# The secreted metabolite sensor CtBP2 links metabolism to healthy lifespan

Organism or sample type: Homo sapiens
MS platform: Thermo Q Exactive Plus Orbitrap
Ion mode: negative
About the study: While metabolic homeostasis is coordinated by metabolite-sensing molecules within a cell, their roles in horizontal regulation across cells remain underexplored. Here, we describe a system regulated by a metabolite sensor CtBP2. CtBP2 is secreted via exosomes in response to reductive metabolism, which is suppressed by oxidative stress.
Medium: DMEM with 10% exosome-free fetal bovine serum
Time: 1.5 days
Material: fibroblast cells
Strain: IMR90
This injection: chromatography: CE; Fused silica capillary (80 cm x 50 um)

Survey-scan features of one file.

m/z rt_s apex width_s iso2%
365.012 1048 1.2e4 10 -
133.017 1048 1.1e4 7 -
274.025 1048 8.5e3 9 -
555.993 1048 6.9e3 4 -
76.970 1049 1.7e4 3 -
174.947 1050 4.4e4 8 -
94.981 1051 5.2e4 6 -
108.996 1053 4.0e4 8 -
176.936 1053 3.7e4 5 -
96.960 1053 4.9e3 4 -
76.970 1053 1.8e4 5 -
96.960 1055 6.4e3 2 -
76.970 1056 1.9e4 2 -
108.996 1057 3.9e4 5 -
98.974 1057 9.1e3 32 -
254.913 1057 6.3e3 50 -
176.936 1058 4.9e4 16 -
75.562 1058 2.2e4 13 -
334.879 1058 1.8e4 49 -
76.970 1059 1.8e4 3 -
108.996 1060 4.2e4 3 -
158.925 1061 1.4e4 27 -
108.996 1061 3.9e4 3 -
555.994 1061 5.7e3 19 -
94.981 1062 5.3e4 5 -
174.947 1062 4.4e4 19 -
76.970 1062 1.9e4 2 -
80.963 1063 6.8e3 49 -
94.981 1064 5.1e4 4 -
108.996 1064 3.3e4 4 -
76.970 1068 2.2e4 11 -
236.902 1071 1.2e4 50 -
108.996 1071 4.0e4 7 -
176.936 1075 4.9e4 10 -
98.974 1075 8.3e3 4 -
174.947 1076 4.5e4 4 -
108.996 1078 3.8e4 4 -
108.996 1080 3.9e4 3 -
98.974 1080 9.8e3 15 -
176.936 1081 4.7e4 2 -
76.970 1085 2.0e4 4 -
80.963 1085 5.4e3 9 -
94.981 1085 5.0e4 6 -
176.936 1085 5.0e4 28 -
108.996 1085 4.0e4 5 -
108.996 1089 4.2e4 6 -
76.970 1089 2.1e4 6 -
158.925 1091 1.3e4 10 -
108.996 1095 4.1e4 4 -
76.970 1095 1.8e4 4 -
159.527 1096 1.8e4 3 -
76.970 1098 1.8e4 6 -
73.029 1098 1.3e4 13 -
174.947 1099 4.5e4 32 -
108.996 1099 4.1e4 4 -
80.963 1100 5.8e3 23 -
159.527 1101 1.5e5 3 -
146.046 1101 8.3e3 4 -
78.960 1101 4.9e3 6 -
420.043 1102 7.0e3 10 -
322.066 1103 1.2e4 10 -
284.041 1103 1.1e4 10 -
98.974 1103 1.0e4 20 -
159.527 1103 2.2e5 3 -
110.025 1103 2.2e4 5 -
711.969 1104 2.0e4 12 -
76.970 1104 1.7e4 2 -
128.527 1104 9.7e3 8 -
146.046 1104 9.7e3 7 -
137.532 1104 5.8e3 10 -
809.947 1104 5.4e3 7 -
440.021 1104 5.1e3 9 -
418.039 1104 2.3e5 11 -
302.052 1104 1.8e5 10 -
516.016 1104 6.1e4 12 5
240.051 1104 5.6e4 9 -
613.992 1104 5.2e4 13 7
108.996 1104 3.7e4 2 -
216.051 1104 2.7e4 9 -
739.108 1104 2.0e4 7 -
641.131 1104 1.3e4 7 -
172.061 1104 1.1e4 9 -
111.009 1104 8.0e3 10 -
128.035 1104 5.7e3 16 -
342.044 1104 5.3e3 9 -
160.529 1104 5.2e3 8 -
155.002 1105 1.5e4 140 -
154.947 1105 4.9e3 47 -
196.061 1105 6.7e3 9 -
108.996 1106 3.7e4 4 -
108.996 1108 3.7e4 3 -
73.029 1110 1.4e4 28 -
96.971 1110 6.2e3 4 -
174.947 1111 4.2e4 6 -
76.970 1111 1.8e4 9 -
75.561 1111 1.8e4 2 -
108.996 1115 4.2e4 14 -
76.970 1115 1.9e4 4 -
75.562 1116 2.2e4 6 -
176.936 1118 4.7e4 9 -
75.562 1121 2.0e4 4 -
236.902 1121 1.2e4 81 -
98.974 1121 9.0e3 10 -
78.960 1121 5.2e3 7 -
158.925 1122 1.4e4 41 -
98.974 1124 7.5e3 3 -
94.981 1125 5.4e4 19 -
512.822 1127 3.0e4 81 -
423.161 1127 5.1e3 48 -
108.996 1130 3.8e4 5 -
76.970 1130 1.9e4 10 -
207.012 1130 5.0e3 47 -
176.936 1131 5.2e4 7 -
98.974 1131 9.5e3 15 -
80.963 1132 6.3e3 7 -
108.996 1132 4.1e4 8 -
76.970 1132 2.0e4 5 -
352.890 1132 5.6e3 69 -
75.562 1133 2.5e4 13 -
176.936 1134 4.8e4 2 -
174.947 1134 4.8e4 22 -
414.845 1134 1.1e4 78 -
432.856 1134 1.0e4 78 -
75.562 1137 2.3e4 4 -
176.936 1139 5.0e4 9 -
108.996 1140 4.1e4 4 -
174.947 1141 4.5e4 8 -
75.562 1141 2.1e4 8 -
108.996 1142 3.4e4 3 -
94.981 1143 5.7e4 17 -
98.974 1143 1.1e4 12 -
174.947 1145 3.9e4 5 -
254.913 1145 6.3e3 68 -
73.029 1148 1.4e4 20 -
76.970 1149 2.2e4 6 -
75.562 1150 2.2e4 19 -
158.925 1151 1.3e4 15 -
279.048 1152 6.3e3 4 -
241.093 1152 6.0e3 5 -
166.066 1154 5.6e3 133 -
98.974 1156 9.1e3 35 -
176.936 1157 4.9e4 8 -
108.996 1157 4.0e4 3 -
76.970 1158 2.0e4 4 -
555.994 1160 5.1e3 11 -
176.936 1161 4.1e4 3 -
94.981 1161 5.5e4 5 -
108.996 1162 4.1e4 8 -
76.970 1162 2.2e4 4 -
608.835 1164 7.7e3 82 -
78.960 1165 5.8e3 7 -
178.972 1166 4.8e3 4 -
94.981 1166 4.8e4 6 -
75.561 1167 2.2e4 2 -
108.996 1167 3.9e4 9 -
94.981 1169 4.5e4 2 -
94.981 1171 4.7e4 4 -
158.925 1171 1.4e4 21 -
178.972 1172 5.4e3 12 -
108.996 1173 3.8e4 2 -
158.925 1174 1.2e4 7 -
80.963 1174 6.1e3 26 -
115.004 1174 7.7e4 8 -
212.980 1174 2.2e4 4 -
75.561 1174 1.8e4 4 -
174.947 1175 4.7e4 21 -
78.958 1175 5.5e3 8 -
94.981 1176 3.9e4 4 -
94.981 1178 4.7e4 6 -
108.996 1178 3.9e4 5 -
76.970 1178 1.8e4 4 -
96.971 1181 5.6e3 6 -
96.960 1184 7.7e3 3 -
108.996 1185 4.0e4 11 -
176.936 1186 4.9e4 17 -
76.970 1186 2.1e4 6 -
158.925 1186 1.4e4 18 -
178.972 1186 5.4e3 16 -
80.963 1186 4.9e3 10 -
75.561 1188 2.1e4 13 -
76.970 1188 1.8e4 3 -
94.981 1189 5.0e4 3 -
98.974 1190 1.0e4 44 -
87.009 1191 5.7e3 5 -
94.980 1192 4.5e4 3 -
582.927 1193 6.9e3 13 -
386.973 1194 6.8e4 19 -
484.950 1194 4.1e4 15 -
108.996 1194 4.0e4 3 -
111.009 1194 3.2e4 12 -
383.046 1194 1.9e4 11 -
310.978 1194 6.3e3 14 -
173.009 1194 5.5e3 7 -
387.976 1196 5.0e3 17 -
481.023 1197 3.6e4 15 -
87.009 1197 1.1e4 7 -
191.015 1197 1.1e4 5 -
191.016 1197 9.1e3 4 -
191.024 1197 7.6e3 12 -
288.996 1197 7.7e4 15 -
